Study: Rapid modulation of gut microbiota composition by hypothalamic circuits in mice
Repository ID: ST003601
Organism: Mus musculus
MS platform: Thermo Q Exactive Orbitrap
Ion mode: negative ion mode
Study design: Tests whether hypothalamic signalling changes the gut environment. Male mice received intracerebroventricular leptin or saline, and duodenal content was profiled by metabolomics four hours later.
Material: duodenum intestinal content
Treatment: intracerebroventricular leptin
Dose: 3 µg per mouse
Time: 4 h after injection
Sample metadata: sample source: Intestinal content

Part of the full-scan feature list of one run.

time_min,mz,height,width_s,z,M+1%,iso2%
23.80,255.8222,1.6e5,16,-,-,-
23.80,257.8192,1.6e5,19,-,-,-
23.80,260.9158,1.5e5,61,-,-,-
23.80,209.9197,1.5e5,74,-,-,-
23.80,247.8924,1.5e5,55,-,-,-
23.80,148.9198,1.1e5,39,-,-,-
23.80,148.9401,7.0e4,29,-,-,-
23.80,244.8965,5.2e4,74,-,-,-
23.80,182.9203,5.0e4,23,-,-,-
23.80,249.8918,3.4e4,74,-,-,-
23.85,102.9346,8.9e4,26,-,-,-
23.85,136.8957,6.9e4,55,-,-,-
23.91,136.0357,3.2e4,29,-,-,-
23.91,62.9853,3.2e4,100,-,-,-
23.91,157.0518,2.5e4,48,-,-,-
23.96,277.9062,8.6e4,42,-,-,-
23.96,163.9146,5.7e4,29,-,-,-
23.96,102.9497,4.1e4,23,-,-,-
23.96,196.9219,3.2e4,58,-,-,-
23.96,197.9071,3.2e4,42,-,-,-
23.96,346.0558,2.7e4,29,-,-,-
24.01,182.9009,5.0e4,39,-,-,-
24.01,228.0645,3.2e4,13,-,-,-
24.07,129.9375,2.8e4,42,-,-,-
24.07,194.1041,2.8e4,39,-,-,-
24.12,159.9730,1.1e5,447,-,-,-
24.12,91.0219,5.2e4,61,-,-,-
24.12,125.0368,4.7e4,78,-,-,-
24.12,145.0882,2.8e4,32,-,-,-
24.23,91.0163,1.7e5,16,-,-,-
24.23,270.9348,5.2e4,65,-,-,-
24.28,302.9418,2.4e4,32,-,-,-
24.28,165.8377,2.3e4,23,-,-,-
24.34,138.8614,4.1e4,126,-,-,-
24.34,246.8949,3.8e4,74,-,-,-
24.34,245.9034,3.8e4,68,-,-,-
24.34,171.0785,3.8e4,123,-,-,-
24.34,316.9478,3.7e4,23,-,-,-
24.34,191.9295,2.8e4,32,-,-,-
24.39,159.0787,3.6e4,181,-,-,-
24.39,467.3015,3.5e4,74,-,-,-
24.39,423.2747,3.0e4,29,-,-,-
24.39,304.2362,2.1e4,23,-,-,-
24.45,68.9958,4.2e5,52,-,-,-
24.45,91.0230,5.0e4,19,-,-,-
24.45,219.0147,3.3e4,26,-,-,-
24.45,184.8951,3.0e4,29,-,-,-
24.45,259.9335,2.6e4,26,-,-,-
24.50,112.0417,3.5e4,26,-,-,-
24.50,173.9665,2.6e4,32,-,-,-
24.55,113.0258,4.5e4,119,-,-,-
24.55,148.0450,3.9e4,161,-,-,-
24.61,126.9062,4.5e4,19,-,-,-
24.61,292.9864,3.0e4,58,-,-,-
24.61,201.9065,2.7e4,19,-,-,-
24.66,187.8528,6.0e4,13,-,-,-
24.66,102.0206,4.5e4,39,-,-,-
24.66,241.9895,3.0e4,65,-,-,-
24.71,90.9810,3.6e5,19,-,-,-
24.71,163.8739,8.2e4,103,-,-,-
24.71,264.9340,2.8e4,45,-,-,-
24.77,242.8997,2.7e4,52,-,-,-
24.82,182.9973,1.1e5,94,-,-,-
24.82,213.9114,7.2e4,110,-,-,-
24.82,171.9481,2.8e4,16,-,-,-
24.87,68.9958,3.9e5,19,-,-,-
24.87,91.0131,1.1e5,48,-,-,-
24.87,265.8506,3.8e4,52,-,-,-
24.87,292.8960,3.5e4,32,-,-,-
24.98,90.9815,3.8e5,26,-,-,-
24.98,91.0275,3.7e5,26,-,-,-
24.98,187.8699,7.6e4,71,-,-,-
24.98,144.0677,4.3e4,190,-,-,-
24.98,194.0829,4.2e4,74,-,-,-
24.98,153.0316,3.1e4,29,-,-,-
25.04,229.0046,9.5e4,39,-,-,-
25.04,174.8294,3.6e4,55,-,-,-
25.09,211.9142,1.4e5,367,-,-,-
25.09,182.9808,1.0e5,55,-,-,-
25.09,91.0223,5.3e4,39,-,-,-
25.09,214.9541,4.3e4,42,-,-,-
25.09,316.9095,3.0e4,39,-,-,-
25.14,90.9805,3.1e5,16,-,-,-
25.14,195.8559,9.2e4,119,-,-,-
25.14,101.0255,5.6e4,171,-,-,-
25.14,235.9265,4.8e4,87,-,-,-
25.14,173.0827,2.1e4,19,-,-,-
25.20,91.0274,3.4e5,32,-,-,-
25.20,92.0106,8.3e4,42,-,-,-
25.20,199.8504,5.6e4,103,-,-,-
25.25,197.8528,1.2e5,110,-,-,-
25.25,164.9580,4.6e4,174,-,-,-
25.25,453.2856,4.5e4,313,-,-,-
25.25,118.9321,4.1e4,23,-,-,-
25.25,299.9307,3.8e4,39,-,-,-
25.25,191.9293,3.1e4,19,-,-,-
25.31,243.0096,2.9e4,29,-,-,-
25.36,187.8703,9.2e4,113,-,-,-
25.36,91.0212,6.0e4,90,-,-,-
25.36,192.9596,3.0e4,26,-,-,-
25.41,68.9958,4.6e5,39,-,-,-
25.41,213.9172,7.5e4,103,-,-,-
25.41,327.2332,5.2e4,29,-,-,-
25.41,154.9973,4.9e4,97,-,-,-
25.41,138.0321,3.4e4,23,-,-,-
25.41,295.2277,3.0e4,42,-,-,-
25.41,120.9009,2.8e4,23,-,-,-
25.47,188.8956,1.5e5,199,-,-,-
25.47,182.9973,1.4e5,142,-,-,-
25.47,165.8377,5.1e4,122,-,-,-
25.47,316.8746,4.0e4,42,-,-,-
25.47,313.0983,2.7e4,26,-,-,-
25.52,90.9810,3.4e5,29,-,-,-
25.52,168.8372,1.1e5,132,-,-,-
25.52,90.9879,5.3e4,77,-,-,-
25.52,115.0162,3.7e4,84,-,-,-
25.52,272.9114,3.3e4,39,-,-,-
25.58,91.0272,3.3e5,61,-,-,-
25.58,266.9246,2.8e4,42,-,-,-
25.63,122.8955,3.0e5,238,-,-,-
25.63,157.8844,8.6e4,180,-,-,-
25.63,160.8979,5.7e4,22,-,-,-
25.63,403.3068,5.3e4,45,-,-,-
25.63,242.8996,5.3e4,42,-,-,-
25.63,217.9921,3.5e4,39,-,-,-
25.68,168.8880,2.7e5,254,-,-,-
25.68,207.9191,2.1e5,332,-,-,-
25.68,172.8311,1.2e5,97,-,-,-
25.68,124.8923,1.1e5,196,-,-,-
25.68,183.0006,6.9e4,90,-,-,-
25.68,163.9300,4.9e4,123,-,-,-
25.68,346.0560,4.2e4,119,-,-,-
25.68,218.8820,3.4e4,23,-,-,-
25.68,194.1042,2.7e4,29,-,-,-
25.74,210.8678,5.6e4,13,-,-,-
25.74,157.9717,4.1e4,135,-,-,-
25.74,172.9865,3.7e4,35,-,-,-
25.79,90.9809,3.7e5,48,-,-,-
25.79,265.9503,8.2e4,113,-,-,-
25.79,423.2752,4.5e4,81,-,-,-
25.79,113.0257,4.2e4,42,-,-,-
25.79,184.9029,4.0e4,170,-,-,-
25.79,187.1094,3.7e4,84,-,-,-
25.84,170.8342,1.7e5,116,-,-,-
25.84,84.0097,3.2e4,38,-,-,-
25.84,244.8966,3.0e4,19,-,-,-
25.90,63.9925,7.4e4,81,-,-,-
25.90,299.9193,4.3e4,26,-,-,-
25.90,163.9093,3.9e4,61,-,-,-
25.90,118.9321,3.6e4,22,-,-,-
25.95,209.9496,1.2e5,138,-,-,-
26.00,212.8852,4.6e5,248,-,-,-
26.00,159.0674,4.1e4,61,-,-,-
26.00,299.9308,4.0e4,42,-,-,-
26.00,467.3013,4.0e4,39,-,-,-
26.00,196.9475,3.6e4,23,-,-,-
26.00,190.8557,2.9e4,26,-,-,-
26.06,187.8530,9.3e4,97,-,-,-
26.06,102.0205,5.2e4,231,-,-,-
26.06,189.8707,4.1e4,77,-,-,-
26.11,195.0518,5.1e4,68,-,-,-
26.11,98.0257,5.1e4,48,-,-,-
26.11,130.9935,5.0e4,245,-,-,-
26.11,191.9295,3.1e4,23,-,-,-
26.11,160.9634,2.6e4,26,-,-,-
26.16,68.9958,5.2e5,39,-,-,-
26.16,292.8960,4.4e4,77,-,-,-
26.16,147.0311,2.7e4,29,-,-,-
26.22,242.8993,5.3e4,32,-,-,-
26.22,188.8586,4.6e4,232,-,-,-
26.27,239.9039,1.1e5,158,-,-,-
26.27,666.1628,3.5e4,29,-,-,-
26.27,313.0983,2.7e4,19,-,-,-
26.32,66.0097,1.3e5,100,-,-,-
26.32,229.0046,1.2e5,93,-,-,-
26.32,195.9065,8.6e4,110,-,-,-
26.32,214.8916,7.6e4,212,-,-,-
26.32,282.9407,3.8e4,122,-,-,-
26.32,145.0881,3.4e4,26,-,-,-
26.32,343.8937,3.2e4,19,-,-,-
26.38,91.0277,3.4e5,90,-,-,-
26.38,174.8297,4.1e4,84,-,-,-
26.43,91.0146,1.6e5,42,-,-,-
26.49,138.8613,3.9e4,58,-,-,-
26.49,136.0163,3.0e4,22,-,-,-
26.54,182.9825,2.2e5,113,-,-,-
26.54,127.9405,4.7e4,29,-,-,-
26.59,186.8984,4.3e5,222,-,-,-
26.59,215.8811,2.3e5,206,-,-,-
26.59,187.8707,1.1e5,87,-,-,-
26.59,183.0047,6.2e4,93,-,-,-
26.59,187.0985,5.4e4,122,-,-,-
26.59,144.0677,4.7e4,84,-,-,-
26.59,453.2854,4.3e4,177,-,-,-
26.59,272.9116,4.1e4,125,-,-,-
26.59,299.9310,3.4e4,42,-,-,-
26.65,172.9587,1.4e5,177,-,-,-
26.65,146.9732,9.1e4,213,-,-,-
26.65,164.8407,4.3e4,29,-,-,-
26.65,244.9856,3.4e4,26,-,-,-
